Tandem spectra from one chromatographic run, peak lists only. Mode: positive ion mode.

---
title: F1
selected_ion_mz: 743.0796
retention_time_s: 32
mz: [122.0645, 207.1414, 362.9329, 429.0748, 478.0038, 619.4022, 622.0126, 637.4042, 643.9039, 643.9578, 644.0089, 645.0272, 675.4700, 683.1429]
intensity: [7, 6, 7, 7, 12, 6, 9, 6, 6, 11, 100, 16, 7, 7]

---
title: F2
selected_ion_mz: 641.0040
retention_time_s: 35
mz: [202.9541, 228.9163, 314.1754, 327.9550, 337.1188, 351.9691, 430.9731, 505.9277, 521.2022, 530.7507, 540.0070, 602.0077, 603.0216, 640.9958]
intensity: [21, 21, 19, 24, 22, 20, 20, 19, 25, 26, 27, 63, 20, 100]

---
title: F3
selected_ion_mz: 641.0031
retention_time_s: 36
mz: [97.0327, 156.0015, 164.9518, 225.0131, 309.0528, 337.1053, 413.9684, 443.1690, 477.8420, 542.0046, 582.0253, 601.9799, 602.0286, 641.0035]
intensity: [12, 14, 13, 13, 13, 13, 13, 15, 16, 18, 14, 12, 29, 100]

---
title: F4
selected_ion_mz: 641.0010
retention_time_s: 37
mz: [250.9300, 350.8946, 354.1218, 373.9663, 393.9968, 441.4803, 476.0692, 540.5247, 561.9957, 574.1957, 602.0189, 603.2052, 606.2007, 641.0090]
intensity: [18, 18, 34, 22, 19, 20, 19, 20, 19, 26, 26, 20, 20, 100]

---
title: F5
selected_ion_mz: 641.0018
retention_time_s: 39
mz: [151.1273, 194.0501, 251.9250, 272.9345, 287.9385, 349.0026, 349.1627, 353.9227, 479.9283, 492.2940, 505.0129, 556.1053, 602.0176, 640.9983]
intensity: [15, 17, 12, 12, 16, 13, 17, 13, 15, 15, 14, 22, 31, 100]

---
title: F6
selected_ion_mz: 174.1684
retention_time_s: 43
mz: [74.9323, 85.0667, 88.9543, 130.0389, 132.0022, 133.9933, 136.0838, 142.0181, 148.0267, 148.9754, 150.0145, 156.1399, 157.1466, 174.1646]
intensity: [18, 23, 19, 12, 23, 11, 18, 14, 10, 10, 23, 100, 52, 13]

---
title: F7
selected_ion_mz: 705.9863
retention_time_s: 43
mz: [282.0351, 297.0052, 339.1114, 400.1734, 413.0297, 505.0459, 509.0052, 522.4919, 533.2587, 575.9725, 602.0135, 644.0154, 645.0015, 705.9809]
intensity: [6, 8, 7, 6, 6, 7, 7, 8, 7, 7, 12, 100, 7, 56]

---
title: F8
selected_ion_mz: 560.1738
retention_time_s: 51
mz: [83.0865, 119.9734, 122.0922, 189.9725, 202.0512, 203.0544, 220.0606, 255.9682, 301.1507, 316.0591, 351.0134, 354.0938, 381.1132, 382.1025]
intensity: [11, 13, 21, 7, 100, 8, 37, 5, 9, 5, 8, 5, 12, 5]

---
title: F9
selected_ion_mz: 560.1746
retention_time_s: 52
mz: [83.0849, 122.0944, 137.9824, 140.1044, 202.0518, 203.0477, 204.0503, 220.0618, 272.0511, 313.2267, 346.0727, 380.7374, 381.1113, 382.1175]
intensity: [4, 24, 4, 11, 100, 7, 7, 28, 4, 4, 7, 4, 37, 6]

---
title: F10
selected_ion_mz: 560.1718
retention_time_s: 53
mz: [122.0927, 202.0513, 203.0491, 220.0628, 222.0570, 297.9090, 314.0378, 337.1185, 347.0746, 372.1129, 381.1116, 382.1167, 398.1181, 416.1102]
intensity: [16, 100, 14, 35, 6, 5, 5, 5, 7, 5, 23, 13, 8, 5]

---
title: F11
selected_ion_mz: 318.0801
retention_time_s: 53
mz: [135.9387, 149.0600, 150.0629, 153.9472, 170.0261, 172.0440, 254.0411, 272.0493, 290.0591, 293.0321, 295.0632, 311.0313, 312.0338, 313.0754]
intensity: [16, 28, 24, 12, 12, 21, 19, 86, 47, 16, 100, 24, 12, 24]

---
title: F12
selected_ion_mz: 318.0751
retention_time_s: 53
mz: [149.0640, 153.9490, 154.0334, 172.0388, 184.0034, 213.0659, 236.0315, 254.0371, 272.0466, 290.0532, 293.0239, 295.0662, 311.0369, 313.0740]
intensity: [34, 14, 11, 14, 13, 18, 14, 18, 41, 25, 24, 100, 30, 25]

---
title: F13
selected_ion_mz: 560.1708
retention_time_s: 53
mz: [122.0965, 123.0977, 124.0771, 142.9960, 153.9495, 202.0504, 204.0494, 220.0589, 224.0314, 258.9804, 381.1139, 382.1237, 394.0886, 396.0317]
intensity: [46, 10, 9, 9, 8, 100, 9, 18, 10, 7, 40, 13, 9, 8]

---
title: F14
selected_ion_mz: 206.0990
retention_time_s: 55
mz: [105.0326, 115.0591, 118.0680, 121.0725, 132.0793, 144.0829, 146.0607, 147.0591, 159.0935, 170.0600, 171.0611, 188.0722, 189.0190, 189.0691]
intensity: [6, 5, 6, 5, 10, 8, 16, 5, 6, 11, 4, 100, 6, 6]

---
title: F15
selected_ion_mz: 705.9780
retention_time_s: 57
mz: [259.0071, 276.9327, 321.9025, 337.1060, 341.8591, 517.8938, 518.0103, 579.1844, 602.0203, 622.0277, 644.0153, 645.0185, 684.9969, 705.9822]
intensity: [6, 7, 8, 8, 15, 7, 12, 7, 17, 17, 100, 18, 7, 31]

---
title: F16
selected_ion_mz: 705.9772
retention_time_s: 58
mz: [88.1138, 102.9590, 365.1384, 406.0959, 560.7958, 573.9574, 589.0075, 597.9526, 602.0250, 644.0056, 645.0237, 645.0787, 675.1763, 705.9700]
intensity: [9, 9, 7, 9, 7, 8, 8, 9, 12, 100, 19, 8, 9, 41]

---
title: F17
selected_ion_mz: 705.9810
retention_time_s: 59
mz: [182.9724, 236.1047, 247.9608, 248.9805, 455.9967, 504.1896, 538.1367, 565.0166, 601.9828, 602.0225, 644.0110, 644.0900, 645.0157, 667.0773]
intensity: [6, 7, 7, 6, 7, 10, 7, 9, 11, 28, 100, 8, 18, 6]

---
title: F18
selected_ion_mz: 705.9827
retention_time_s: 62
mz: [269.1850, 275.9785, 291.9332, 304.9929, 351.8840, 448.0592, 522.9952, 552.6435, 602.0163, 613.5962, 623.0303, 644.0058, 645.0010, 705.9777]
intensity: [13, 13, 8, 11, 9, 9, 11, 9, 24, 10, 14, 100, 31, 53]

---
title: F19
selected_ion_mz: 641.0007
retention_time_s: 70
mz: [169.0209, 243.9575, 269.9256, 292.9735, 385.0315, 518.0276, 521.9650, 521.9929, 541.9927, 599.8790, 602.0223, 603.0363, 631.0001, 641.0053]
intensity: [20, 18, 18, 19, 18, 20, 20, 20, 27, 19, 81, 20, 19, 100]

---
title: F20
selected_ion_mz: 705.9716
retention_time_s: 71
mz: [84.9641, 362.9253, 498.6015, 562.8976, 575.9727, 576.7348, 602.0144, 614.9877, 623.0231, 641.0084, 643.9088, 644.0114, 645.0147, 705.9787]
intensity: [10, 9, 7, 7, 8, 7, 16, 7, 11, 11, 7, 100, 24, 45]

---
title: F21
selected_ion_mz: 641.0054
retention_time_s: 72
mz: [165.9748, 248.9837, 379.8232, 442.9270, 518.0038, 519.9952, 522.9176, 542.0026, 557.9900, 582.0045, 597.9643, 599.9670, 602.0245, 641.0022]
intensity: [8, 9, 8, 8, 9, 11, 8, 11, 11, 9, 9, 8, 39, 100]

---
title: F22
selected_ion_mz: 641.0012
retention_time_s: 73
mz: [203.0810, 233.9078, 267.0521, 289.9497, 339.1943, 399.2934, 455.9935, 476.9781, 488.2513, 498.7847, 536.0967, 561.3702, 602.0181, 641.0074]
intensity: [32, 36, 32, 38, 36, 35, 30, 30, 39, 31, 34, 30, 100, 77]

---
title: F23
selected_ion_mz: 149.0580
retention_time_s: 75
mz: [77.0400, 81.0322, 96.9972, 97.0106, 104.0101, 105.0316, 115.0172, 116.0046, 125.9656, 125.9854, 128.0181, 132.0017, 132.1028, 149.0606]
intensity: [9, 5, 5, 5, 8, 10, 8, 5, 7, 9, 5, 9, 6, 100]

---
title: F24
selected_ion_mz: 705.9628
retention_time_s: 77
mz: [117.9996, 234.9871, 239.9998, 402.9498, 529.9178, 582.8318, 602.0182, 622.0243, 642.0043, 643.9196, 644.0089, 645.0161, 645.9728, 705.9702]
intensity: [11, 10, 11, 12, 13, 10, 26, 20, 11, 10, 100, 19, 12, 55]

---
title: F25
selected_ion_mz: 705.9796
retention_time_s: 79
mz: [336.8584, 337.1022, 352.0298, 398.0025, 411.9975, 477.1967, 579.9648, 622.0238, 634.6125, 643.9467, 644.0103, 645.0316, 648.3869, 705.9782]
intensity: [7, 7, 7, 6, 6, 8, 6, 10, 7, 10, 100, 18, 7, 48]

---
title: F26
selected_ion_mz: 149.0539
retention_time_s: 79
mz: [87.0189, 89.9363, 105.0344, 130.0883, 134.0433]
intensity: [57, 51, 100, 78, 92]

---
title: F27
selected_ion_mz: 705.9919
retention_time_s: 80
mz: [367.8878, 445.0869, 478.2018, 507.1130, 582.0123, 600.9753, 602.0299, 622.0678, 633.4700, 641.0092, 643.9380, 644.0109, 645.0120, 665.3517]
intensity: [3, 4, 4, 5, 5, 4, 14, 3, 3, 7, 3, 100, 16, 4]

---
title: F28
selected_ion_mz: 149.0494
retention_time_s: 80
mz: [102.0558, 105.0318, 127.0110, 132.0049, 144.9627, 146.0282]
intensity: [81, 81, 70, 59, 100, 73]

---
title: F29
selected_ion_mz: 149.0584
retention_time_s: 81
mz: [85.0478, 105.0078, 105.0329, 108.0523, 122.0189, 125.0273, 126.0263, 127.9919, 131.0528, 132.0065, 134.0112, 137.0418, 144.0371, 149.0592]
intensity: [7, 8, 12, 9, 5, 9, 6, 7, 6, 5, 6, 9, 7, 100]

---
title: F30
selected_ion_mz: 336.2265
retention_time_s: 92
mz: [113.0955, 114.0947, 121.0683, 129.1417, 150.0602, 154.9967, 192.0452, 203.0259, 206.1131, 206.9470, 208.8593, 286.9085, 306.0443, 336.2250]
intensity: [11, 14, 13, 13, 14, 17, 19, 12, 81, 14, 13, 17, 12, 100]

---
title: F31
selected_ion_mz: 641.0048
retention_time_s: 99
mz: [80.9482, 201.0567, 227.9764, 308.7192, 311.0206, 396.9599, 416.4959, 440.9901, 455.9928, 582.0314, 602.0179, 617.9597, 622.0195, 641.0066]
intensity: [9, 8, 10, 11, 8, 9, 10, 10, 10, 10, 42, 11, 13, 100]

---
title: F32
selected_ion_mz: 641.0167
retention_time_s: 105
mz: [145.1358, 338.9936, 347.1436, 396.9059, 427.4368, 428.0565, 489.8388, 493.2906, 538.0077, 582.0211, 597.9636, 602.0253, 619.8885, 637.9761]
intensity: [17, 16, 17, 17, 16, 16, 15, 16, 16, 18, 29, 100, 15, 20]

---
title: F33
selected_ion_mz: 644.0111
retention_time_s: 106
mz: [239.0731, 249.0334, 332.1483, 334.8172, 451.9345, 455.9857, 473.0565, 486.0550, 562.0071, 602.0244, 603.0269, 641.0031, 641.4975, 644.0122]
intensity: [2, 2, 2, 2, 2, 2, 2, 2, 2, 7, 2, 14, 5, 100]

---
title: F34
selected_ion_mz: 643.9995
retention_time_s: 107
mz: [246.9257, 249.8988, 261.9172, 266.9314, 485.0790, 518.0005, 602.0277, 603.0399, 622.0219, 622.0545, 641.0079, 641.2281, 641.5034, 642.0009]
intensity: [12, 14, 11, 14, 11, 18, 38, 15, 15, 13, 100, 16, 30, 19]

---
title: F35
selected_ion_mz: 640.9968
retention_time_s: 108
mz: [217.1191, 272.9462, 276.8593, 341.2375, 349.9085, 398.0534, 439.9811, 601.9648, 602.0246, 603.0283, 604.0313, 613.9649, 638.0483, 641.0008]
intensity: [16, 19, 16, 19, 16, 23, 17, 22, 66, 19, 16, 17, 20, 100]

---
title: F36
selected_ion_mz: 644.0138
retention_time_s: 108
mz: [188.0158, 250.9168, 403.2370, 411.1781, 455.9818, 475.2282, 602.0235, 603.0101, 608.5100, 622.0306, 641.0106, 641.9565, 642.0112, 644.0102]
intensity: [2, 2, 2, 2, 4, 2, 5, 3, 2, 2, 18, 2, 3, 100]

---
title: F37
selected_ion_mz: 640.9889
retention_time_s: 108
mz: [151.0442, 367.1096, 417.1281, 427.8729, 444.3920, 468.4366, 517.9999, 533.5447, 542.9498, 582.0501, 602.0322, 602.0912, 618.5089, 619.9678]
intensity: [17, 22, 22, 24, 17, 23, 32, 24, 17, 22, 100, 21, 19, 31]

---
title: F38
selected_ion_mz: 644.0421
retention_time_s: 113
mz: [244.9172, 246.1250, 282.0798, 328.9947, 363.0483, 399.3410, 517.0270, 563.9379, 582.0044, 602.0261, 637.9771, 641.0098, 641.4764, 641.5100]
intensity: [16, 17, 15, 16, 15, 20, 17, 17, 35, 86, 19, 100, 25, 21]

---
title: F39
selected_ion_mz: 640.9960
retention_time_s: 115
mz: [159.0130, 187.1053, 190.9488, 208.9798, 226.9786, 331.2139, 350.9910, 373.9625, 460.5229, 518.0038, 562.4733, 582.0085, 602.0197, 622.0295]
intensity: [22, 26, 20, 19, 27, 25, 21, 25, 27, 26, 19, 27, 100, 28]

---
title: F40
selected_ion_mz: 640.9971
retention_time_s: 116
mz: [254.9231, 349.9642, 354.9507, 396.9652, 408.0783, 412.1191, 460.9628, 469.8340, 498.0134, 504.5743, 581.2706, 601.8882, 601.9290, 602.0194]
intensity: [14, 15, 14, 19, 16, 14, 16, 15, 14, 15, 16, 14, 14, 100]

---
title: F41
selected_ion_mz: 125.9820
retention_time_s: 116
mz: [84.0486, 84.9617, 102.9706, 113.0271, 113.0566, 124.0361]
intensity: [3, 100, 23, 3, 4, 5]

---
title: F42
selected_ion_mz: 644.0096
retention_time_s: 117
mz: [205.0829, 399.9413, 404.4602, 488.5376, 522.0106, 548.1990, 575.1987, 582.0300, 602.0211, 641.0032, 641.4421, 641.5002, 642.2374, 644.0107]
intensity: [1, 2, 2, 1, 2, 1, 2, 2, 5, 18, 2, 6, 2, 100]

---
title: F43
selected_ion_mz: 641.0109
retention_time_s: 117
mz: [190.9058, 248.9146, 255.0123, 275.2358, 289.0166, 359.8673, 373.9455, 393.9729, 473.0247, 485.0931, 489.0096, 582.0413, 602.0223, 637.9790]
intensity: [19, 18, 20, 24, 20, 25, 22, 23, 20, 23, 20, 22, 100, 20]

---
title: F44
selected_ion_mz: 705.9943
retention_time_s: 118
mz: [205.0697, 212.0120, 224.2403, 235.0829, 352.9681, 355.0030, 385.1570, 496.0159, 518.0155, 603.0140, 641.5371, 644.0081, 645.0151, 662.7590]
intensity: [9, 8, 10, 8, 8, 10, 8, 8, 10, 9, 9, 100, 11, 8]

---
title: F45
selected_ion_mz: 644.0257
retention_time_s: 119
mz: [147.9000, 182.9436, 333.1415, 346.1199, 450.9671, 481.9924, 506.0839, 518.0146, 550.8268, 602.0277, 622.0371, 640.0220, 641.0026, 641.2441]
intensity: [19, 27, 22, 22, 28, 22, 19, 22, 21, 87, 22, 21, 100, 19]

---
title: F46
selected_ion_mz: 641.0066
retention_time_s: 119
mz: [120.0644, 127.9890, 149.1253, 193.0412, 209.1132, 228.9783, 247.9145, 257.9131, 293.0819, 338.0070, 582.0071, 602.0236, 617.9700, 619.9952]
intensity: [15, 16, 25, 15, 16, 15, 15, 18, 17, 15, 22, 100, 18, 17]

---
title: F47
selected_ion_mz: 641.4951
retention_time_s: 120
mz: [166.9253, 265.0729, 320.9943, 340.0075, 389.9793, 435.9966, 456.9427, 463.8873, 527.0474, 562.0113, 582.0197, 602.0233, 634.6108, 637.9656]
intensity: [23, 20, 25, 25, 33, 22, 24, 23, 26, 35, 38, 100, 22, 40]

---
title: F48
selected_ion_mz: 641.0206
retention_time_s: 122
mz: [166.9744, 177.0441, 246.9253, 288.9360, 318.6774, 358.8943, 518.0008, 539.5370, 540.9481, 543.5210, 598.7563, 602.0134, 627.5070, 638.0013]
intensity: [41, 43, 42, 42, 57, 41, 43, 48, 45, 41, 68, 100, 51, 49]

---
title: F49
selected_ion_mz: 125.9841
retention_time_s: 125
mz: [84.9608, 102.9711, 109.0994]
intensity: [100, 19, 8]

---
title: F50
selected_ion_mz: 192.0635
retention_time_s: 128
mz: [118.0613, 128.0511, 129.0565, 138.0440, 140.9816, 146.0597, 147.0006, 147.0651, 167.9658, 168.9809, 169.9780, 173.1341, 174.0534, 192.0662]
intensity: [6, 5, 6, 9, 6, 100, 8, 9, 5, 11, 7, 11, 31, 8]

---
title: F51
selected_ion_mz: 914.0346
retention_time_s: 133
mz: [185.1090, 292.9628, 293.0155, 294.0178, 295.0091, 311.0284, 490.4893, 519.1036, 521.9424, 584.9464, 644.0139, 647.9917, 705.0082, 909.1117]
intensity: [10, 11, 100, 17, 12, 15, 10, 9, 10, 9, 11, 9, 11, 10]

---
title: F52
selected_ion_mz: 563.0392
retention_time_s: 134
mz: [84.0800, 109.0290, 162.9135, 290.0148, 293.0138, 294.0155, 295.0146, 296.0074, 311.0175, 363.0184, 393.9771, 401.0173, 475.0447, 560.0670]
intensity: [4, 3, 5, 3, 100, 14, 7, 4, 11, 5, 3, 4, 3, 3]

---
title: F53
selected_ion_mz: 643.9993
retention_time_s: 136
mz: [168.0646, 288.9571, 354.3134, 471.5275, 488.0374, 492.5625, 569.4622, 602.0034, 603.0400, 630.9966, 640.9970, 641.1098, 641.2656, 641.5068]
intensity: [10, 12, 12, 11, 10, 15, 14, 34, 16, 11, 100, 16, 11, 26]

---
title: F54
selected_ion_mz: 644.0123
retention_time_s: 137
mz: [234.9398, 367.9065, 379.7179, 439.9731, 464.1872, 465.3046, 489.5734, 505.0271, 506.8282, 602.0299, 623.0432, 641.0031, 641.5211, 644.0118]
intensity: [5, 6, 5, 6, 5, 6, 7, 4, 5, 17, 4, 19, 10, 100]

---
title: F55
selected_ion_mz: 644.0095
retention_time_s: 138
mz: [99.8974, 187.9405, 223.9669, 296.1907, 331.9579, 338.9438, 356.7715, 427.2171, 446.9514, 582.0090, 602.0242, 617.9648, 640.9987, 644.0096]
intensity: [19, 8, 7, 7, 9, 7, 8, 8, 7, 10, 33, 7, 18, 100]

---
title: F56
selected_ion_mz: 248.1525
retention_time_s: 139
mz: [101.0733, 112.1088, 120.0558, 153.1004, 155.1188, 196.1227, 210.0672, 225.0914, 226.0050, 226.0589, 229.2028, 234.9204, 243.0854, 248.1524]
intensity: [16, 30, 25, 10, 40, 13, 18, 100, 12, 15, 30, 12, 11, 46]

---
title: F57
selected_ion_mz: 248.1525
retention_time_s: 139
mz: [112.1107, 119.0508, 120.0540, 155.1178, 177.0237, 182.0795, 212.1517, 225.0908, 225.8760, 226.0927, 227.1450, 229.1978, 240.1463, 248.1505]
intensity: [15, 13, 11, 26, 12, 14, 11, 100, 11, 18, 15, 40, 12, 73]

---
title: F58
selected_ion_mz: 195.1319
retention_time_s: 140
mz: [84.9609, 89.0645, 108.0838, 110.0640, 120.0825, 121.0892, 124.0753, 133.0941, 135.0439, 147.0946, 169.1008, 177.0951, 191.0548, 193.0995]
intensity: [29, 40, 44, 79, 95, 35, 57, 45, 100, 46, 30, 33, 31, 42]

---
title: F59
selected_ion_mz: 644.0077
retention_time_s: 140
mz: [228.0764, 282.0184, 294.1936, 338.0213, 340.0033, 480.0146, 523.0036, 602.0140, 605.1974, 636.9005, 640.9604, 641.0081, 641.5069, 644.0098]
intensity: [3, 3, 4, 3, 4, 3, 3, 9, 4, 5, 8, 30, 5, 100]

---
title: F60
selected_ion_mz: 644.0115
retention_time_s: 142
mz: [341.2517, 379.1273, 473.8838, 495.2896, 504.0222, 566.3375, 579.3318, 582.0192, 602.0259, 606.7108, 640.9952, 641.2965, 641.5191, 644.0099]
intensity: [3, 3, 4, 7, 3, 4, 3, 4, 10, 3, 9, 3, 6, 100]

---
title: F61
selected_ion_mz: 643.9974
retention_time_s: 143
mz: [182.9935, 200.9526, 238.0782, 248.9166, 364.0759, 477.8782, 500.4991, 547.9620, 559.3184, 575.2372, 583.0049, 602.0157, 641.0068, 641.5004]
intensity: [14, 20, 16, 23, 18, 17, 15, 14, 17, 18, 16, 23, 100, 52]

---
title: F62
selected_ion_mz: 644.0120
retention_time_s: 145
mz: [219.1428, 319.2640, 417.9383, 456.6732, 487.5097, 518.0023, 582.0165, 602.0281, 640.9984, 641.2368, 641.5110, 642.0177, 642.5027, 644.0084]
intensity: [3, 3, 3, 3, 3, 3, 2, 13, 19, 2, 6, 3, 3, 100]

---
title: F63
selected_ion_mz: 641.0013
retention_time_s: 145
mz: [81.0137, 137.0643, 140.0725, 286.8885, 393.9742, 487.2012, 494.5172, 518.0045, 528.6450, 539.9122, 585.2520, 602.0178, 603.0227, 641.0042]
intensity: [17, 20, 18, 16, 29, 17, 17, 23, 18, 17, 22, 93, 19, 100]

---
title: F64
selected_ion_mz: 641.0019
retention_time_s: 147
mz: [245.9678, 256.1032, 263.9106, 292.1768, 357.1147, 537.9034, 540.0125, 554.0415, 602.0177, 622.0319, 636.8143, 637.9703, 638.3470, 640.9973]
intensity: [20, 21, 31, 25, 20, 25, 39, 21, 100, 24, 21, 37, 22, 33]

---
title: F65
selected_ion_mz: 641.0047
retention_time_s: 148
mz: [204.9718, 215.1368, 237.1470, 337.0937, 382.2111, 384.1949, 435.0742, 485.8372, 492.7466, 518.0037, 562.0137, 566.5997, 602.0175, 641.0074]
intensity: [13, 14, 14, 16, 14, 15, 14, 13, 16, 14, 15, 15, 66, 100]

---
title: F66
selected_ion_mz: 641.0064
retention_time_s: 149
mz: [252.9338, 281.8641, 283.2665, 325.2094, 337.1008, 425.9808, 538.0048, 549.0961, 582.0068, 598.4773, 602.0223, 622.0170, 637.3657, 641.0002]
intensity: [18, 16, 24, 21, 18, 15, 23, 25, 16, 20, 25, 19, 16, 100]

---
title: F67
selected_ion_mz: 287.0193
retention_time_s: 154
mz: [86.0983, 92.0510, 108.0430, 109.0471, 156.0129, 157.0152, 158.0095, 193.0864, 202.1343, 234.1436, 249.1456, 267.1558, 285.0290, 287.0153]
intensity: [12, 17, 38, 14, 100, 18, 14, 13, 9, 9, 12, 26, 12, 47]

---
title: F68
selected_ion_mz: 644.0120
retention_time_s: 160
mz: [178.0622, 268.0970, 301.1289, 341.1812, 375.0518, 394.9405, 455.6709, 503.4555, 538.0188, 602.0051, 602.0891, 641.0037, 641.5005, 644.0103]
intensity: [4, 4, 4, 4, 4, 4, 5, 4, 6, 4, 4, 21, 5, 100]

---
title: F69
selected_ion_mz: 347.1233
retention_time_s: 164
mz: [180.1123, 200.1905, 231.1150, 238.2006, 240.1123, 255.1098, 269.0950, 283.1113, 293.3136, 301.0865, 301.1169, 307.0512, 317.1070, 347.1239]
intensity: [6, 6, 6, 6, 6, 9, 16, 7, 7, 12, 10, 6, 6, 100]

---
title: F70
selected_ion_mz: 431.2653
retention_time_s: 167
mz: [149.1089, 180.1050, 187.1177, 195.1127, 208.1144, 221.1231, 262.1898, 307.1887, 307.6685, 308.1877, 363.1211, 429.1651, 429.2552, 431.2653]
intensity: [8, 4, 5, 8, 5, 4, 4, 45, 3, 10, 5, 4, 7, 100]

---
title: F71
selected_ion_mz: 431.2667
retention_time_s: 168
mz: [112.9898, 149.1055, 195.1057, 203.1538, 207.1110, 221.1296, 248.1552, 262.1895, 306.1767, 307.1876, 308.1936, 314.2046, 412.0207, 431.2655]
intensity: [2, 3, 6, 3, 3, 9, 3, 4, 3, 31, 6, 3, 3, 100]

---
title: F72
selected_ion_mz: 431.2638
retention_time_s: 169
mz: [149.1077, 166.0898, 193.0996, 195.1127, 207.1205, 221.1264, 229.1571, 248.1475, 289.1662, 306.1798, 307.1889, 308.1907, 429.2429, 431.2643]
intensity: [6, 3, 5, 7, 4, 4, 4, 4, 4, 8, 37, 7, 4, 100]

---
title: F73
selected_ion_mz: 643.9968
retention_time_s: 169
mz: [222.9281, 275.8037, 338.0689, 455.9853, 519.0007, 528.6017, 533.9553, 540.1012, 555.0554, 580.6014, 602.0255, 622.0431, 641.0012, 641.6971]
intensity: [24, 20, 21, 31, 26, 25, 23, 24, 26, 21, 84, 61, 100, 28]

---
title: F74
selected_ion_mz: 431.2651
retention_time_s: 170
mz: [123.0453, 137.0551, 180.1012, 194.1045, 195.1161, 262.1952, 307.1888, 308.1935, 317.0241, 346.0617, 382.6759, 428.0352, 429.2514, 431.2652]
intensity: [6, 6, 6, 5, 9, 7, 32, 11, 4, 6, 4, 4, 5, 100]

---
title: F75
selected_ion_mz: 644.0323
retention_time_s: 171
mz: [229.0786, 243.1173, 256.0470, 290.9993, 307.0838, 329.1454, 363.1288, 377.1039, 547.1170, 582.0399, 602.0336, 627.2803, 641.0173, 641.5004]
intensity: [18, 22, 27, 18, 19, 32, 31, 19, 19, 22, 34, 23, 100, 33]

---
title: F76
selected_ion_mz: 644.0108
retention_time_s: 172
mz: [193.0447, 230.0859, 329.1588, 363.1208, 370.0922, 374.0176, 423.0930, 450.1417, 518.5773, 583.0245, 602.0153, 641.0048, 641.5232, 644.0085]
intensity: [6, 6, 6, 7, 7, 6, 7, 7, 7, 6, 12, 18, 7, 100]

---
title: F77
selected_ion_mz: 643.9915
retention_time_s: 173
mz: [329.1517, 442.5155, 452.9295, 521.0457, 524.0779, 536.2163, 562.0134, 598.9451, 602.0232, 603.0326, 603.9796, 628.1229, 641.0043, 641.4789]
intensity: [28, 20, 17, 16, 15, 16, 15, 15, 43, 24, 17, 16, 100, 19]

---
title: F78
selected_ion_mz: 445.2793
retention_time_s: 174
mz: [166.0825, 175.0847, 180.0993, 181.0777, 195.1150, 196.1229, 221.1308, 276.2066, 320.1936, 321.2048, 322.2042, 324.1324, 443.2622, 445.2817]
intensity: [16, 8, 9, 6, 11, 6, 15, 7, 6, 48, 11, 8, 7, 100]

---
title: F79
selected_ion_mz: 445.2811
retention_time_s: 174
mz: [180.1011, 193.0885, 194.1079, 195.1097, 206.1194, 219.1096, 222.1314, 261.1611, 276.1978, 320.1942, 321.2066, 322.2083, 443.3327, 445.2801]
intensity: [7, 3, 3, 3, 5, 3, 5, 4, 4, 5, 26, 8, 3, 100]

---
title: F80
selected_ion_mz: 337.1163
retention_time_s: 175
mz: [124.0781, 136.0780, 155.9814, 158.9926, 164.0683, 182.0466, 182.0817, 205.0834, 211.1522, 254.1396, 319.2004, 330.1801, 333.1018, 335.1861]
intensity: [13, 22, 12, 10, 33, 13, 100, 10, 11, 10, 18, 11, 12, 11]

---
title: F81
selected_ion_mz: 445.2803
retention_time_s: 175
mz: [84.0796, 164.1319, 166.0867, 180.1004, 195.1116, 207.1129, 208.1210, 221.1283, 248.1825, 276.2132, 303.1974, 320.1980, 321.2063, 445.2811]
intensity: [2, 2, 3, 8, 3, 4, 4, 8, 3, 3, 3, 3, 21, 100]

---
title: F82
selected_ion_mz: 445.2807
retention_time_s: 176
mz: [166.0887, 180.1011, 181.1062, 194.1195, 195.1111, 206.1221, 221.1276, 249.1596, 276.2082, 320.1963, 321.2005, 322.2076, 427.2773, 445.2820]
intensity: [4, 5, 3, 3, 4, 3, 11, 4, 5, 9, 25, 5, 3, 100]

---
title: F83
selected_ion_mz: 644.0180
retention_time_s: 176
mz: [218.1294, 254.9210, 287.9453, 296.1299, 396.1367, 409.0601, 422.6547, 425.0484, 541.9957, 602.0267, 620.0816, 640.9969, 641.2455, 644.0141]
intensity: [6, 6, 6, 5, 4, 5, 4, 5, 5, 15, 4, 17, 4, 100]

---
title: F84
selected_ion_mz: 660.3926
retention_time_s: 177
mz: [130.0856, 157.1001, 214.1225, 256.1170, 272.1498, 299.2051, 329.1854, 373.2128, 412.2199, 458.2865, 529.2987, 642.3832, 657.2400, 660.3922]
intensity: [8, 8, 9, 5, 6, 10, 6, 8, 7, 5, 12, 9, 5, 100]

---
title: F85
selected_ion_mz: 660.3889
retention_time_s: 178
mz: [129.1024, 203.1017, 214.1196, 249.8671, 251.0738, 299.2076, 412.2214, 415.3170, 453.1663, 504.0044, 529.2946, 641.0054, 657.2241, 660.3922]
intensity: [10, 13, 13, 12, 12, 18, 21, 10, 19, 12, 19, 11, 12, 100]

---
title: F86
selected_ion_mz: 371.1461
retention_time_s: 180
mz: [84.9591, 129.0502, 161.0436, 177.0844, 180.0343, 204.1059, 221.1561, 243.9349, 289.9892, 334.8721, 339.0003, 348.0105, 349.0062, 359.0146]
intensity: [41, 36, 36, 41, 35, 53, 36, 46, 47, 41, 79, 38, 100, 65]

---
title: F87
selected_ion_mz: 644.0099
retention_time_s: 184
mz: [318.7450, 340.2807, 371.0373, 417.1048, 461.0986, 475.6641, 562.0187, 582.5035, 602.0291, 637.9635, 640.9969, 641.5068, 642.0182, 644.0087]
intensity: [3, 4, 3, 5, 3, 3, 3, 3, 13, 3, 8, 3, 5, 100]

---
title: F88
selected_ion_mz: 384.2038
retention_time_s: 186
mz: [86.0977, 178.0695, 220.1052, 232.1151, 259.1296, 260.1268, 261.1379, 281.0816, 307.9346, 331.2254, 332.0969, 338.0232, 341.1920, 384.1996]
intensity: [9, 7, 9, 14, 11, 100, 25, 8, 9, 9, 9, 7, 7, 35]

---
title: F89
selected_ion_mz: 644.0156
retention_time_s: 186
mz: [216.0338, 274.9349, 334.8605, 345.0709, 351.0122, 381.9464, 480.1519, 585.2048, 602.0203, 622.0283, 641.0034, 641.5045, 642.3173, 644.0096]
intensity: [3, 4, 4, 3, 4, 4, 4, 3, 8, 3, 16, 5, 6, 100]

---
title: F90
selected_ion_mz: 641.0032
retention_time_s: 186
mz: [164.0729, 185.1299, 199.1181, 233.0616, 328.7264, 333.0968, 455.9860, 500.1551, 601.9603, 602.0212, 622.0281, 635.3616, 637.5296, 640.9987]
intensity: [23, 25, 31, 24, 23, 23, 27, 24, 35, 100, 36, 24, 23, 57]

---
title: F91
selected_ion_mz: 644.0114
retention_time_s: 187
mz: [165.0220, 186.0469, 243.0252, 335.1002, 520.1837, 582.0182, 602.0271, 603.0199, 629.9860, 637.9748, 640.9458, 641.0143, 641.7472, 644.0124]
intensity: [4, 5, 4, 4, 4, 4, 17, 8, 4, 4, 4, 11, 4, 100]

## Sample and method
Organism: Homo sapiens
Instrument: impact
Preparation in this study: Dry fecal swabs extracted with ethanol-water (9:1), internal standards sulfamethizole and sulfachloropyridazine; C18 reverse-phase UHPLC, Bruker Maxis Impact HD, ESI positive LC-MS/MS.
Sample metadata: clinical group: healthy; time: day 24; extract: ethanol-water (9:1); material: feces; method: C18 reverse phase, ESI positive, Maxis Impact HD
Study: Malawi Legume Study
